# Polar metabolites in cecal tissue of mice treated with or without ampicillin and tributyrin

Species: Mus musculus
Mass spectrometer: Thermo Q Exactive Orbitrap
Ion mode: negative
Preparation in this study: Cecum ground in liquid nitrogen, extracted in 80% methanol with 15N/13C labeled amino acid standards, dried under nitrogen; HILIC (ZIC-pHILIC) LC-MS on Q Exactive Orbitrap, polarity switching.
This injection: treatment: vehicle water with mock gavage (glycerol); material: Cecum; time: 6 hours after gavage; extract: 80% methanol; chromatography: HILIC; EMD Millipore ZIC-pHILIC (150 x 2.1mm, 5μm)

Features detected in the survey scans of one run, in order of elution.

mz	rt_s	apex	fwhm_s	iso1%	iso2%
207.139	131	1.6e5	12	-	-
67.176	131	1.5e5	10	-	-
97.030	131	1.4e5	9	-	-
58.005	131	1.1e5	12	-	-
840.541	131	3.9e5	16	-	-
539.358	131	3.3e5	5	-	-
836.582	131	3.3e5	17	-	-
565.285	131	3.2e5	10	-	-
693.470	131	2.5e5	12	-	-
655.553	131	2.2e5	7	-	-
557.459	131	2.0e5	12	-	-
560.336	131	1.9e5	12	-	-
615.354	131	1.8e5	10	-	-
325.239	132	3.5e5	9	-	-
236.096	132	3.4e5	9	-	-
171.103	132	3.4e5	12	-	-
306.252	132	2.6e5	14	-	-
385.179	132	2.4e5	10	-	-
373.296	132	2.2e5	7	-	-
418.318	132	2.2e5	16	-	-
115.040	132	2.2e5	19	-	-
240.059	132	2.0e5	12	-	-
371.280	132	1.9e5	14	-	-
406.315	132	1.9e5	16	-	-
211.134	132	1.6e5	7	-	-
323.259	132	1.6e5	9	-	-
327.164	132	1.4e5	9	-	-
339.254	132	1.1e5	16	-	-
389.255	132	1.1e5	10	-	-
780.555	133	3.9e5	16	-	-
758.513	133	3.8e5	9	-	-
520.305	133	2.8e5	10	-	-
539.505	133	2.5e5	10	-	-
758.570	133	2.3e5	26	-	-
532.305	133	1.8e5	7	-	-
469.332	133	1.2e5	10	-	-
415.270	134	3.6e5	14	-	-
419.302	134	3.3e5	16	-	-
277.144	134	3.2e5	12	-	-
343.228	134	2.6e5	9	-	-
241.057	134	1.5e5	16	-	-
385.260	134	1.5e5	12	-	-
233.155	134	1.4e5	12	-	-
510.320	134	3.7e5	10	-	-
692.466	134	3.7e5	10	-	-
447.297	134	2.8e5	10	-	-
571.494	134	2.3e5	7	-	-
530.289	134	2.3e5	7	-	-
431.184	136	2.9e5	14	-	-
319.228	136	2.8e5	10	-	-
251.202	136	2.5e5	10	-	-
270.252	136	2.1e5	17	-	-
239.096	136	1.9e5	9	-	-
299.223	136	1.4e5	9	-	-
355.168	136	1.2e5	10	-	-
317.212	136	1.1e5	7	-	-
237.080	136	1.1e5	9	-	-
114.936	136	1.0e5	14	-	-
273.207	136	8.1e4	12	-	-
811.570	136	3.4e5	18	-	-
688.493	136	2.6e5	9	-	-
808.551	136	2.6e5	17	67	-
822.530	136	2.3e5	34	-	-
780.519	136	2.3e5	10	-	-
670.482	136	2.3e5	9	-	-
757.560	136	2.2e5	7	-	-
778.502	136	2.0e5	7	-	-
784.587	136	1.7e5	11	-	-
754.503	136	1.4e5	11	-	-
431.265	138	3.2e5	14	21	-
197.118	138	9.2e4	12	-	-
814.598	138	2.6e5	18	-	-
782.535	138	2.4e5	12	-	-
840.613	138	1.8e5	9	-	-
816.614	138	1.7e5	18	-	-
445.244	138	1.3e5	14	-	-
225.186	139	3.1e5	11	-	-
269.139	139	1.9e5	9	-	-
223.170	139	1.7e5	9	-	-
267.197	139	9.9e4	20	-	-
786.567	140	3.6e5	16	40	-
848.544	140	3.2e5	23	-	-
557.288	140	2.2e5	11	37	-
483.312	140	1.9e5	14	-	-
817.544	140	1.5e5	14	-	-
118.993	141	3.4e5	7	-	-
294.179	141	1.3e5	9	-	-
213.186	141	1.2e5	11	-	-
99.045	141	1.0e5	18	-	-
233.432	141	6.0e4	11	-	-
241.039	141	4.5e4	7	-	-
790.598	141	3.0e5	20	-	-
819.593	141	1.9e5	11	-	-
799.534	141	1.7e5	12	-	-
447.260	141	1.6e5	14	-	-
758.535	141	1.3e5	11	-	-
824.579	141	6.9e4	9	-	-
274.112	143	1.8e5	9	-	-
241.181	143	1.5e5	11	-	-
257.176	143	1.2e5	11	-	-
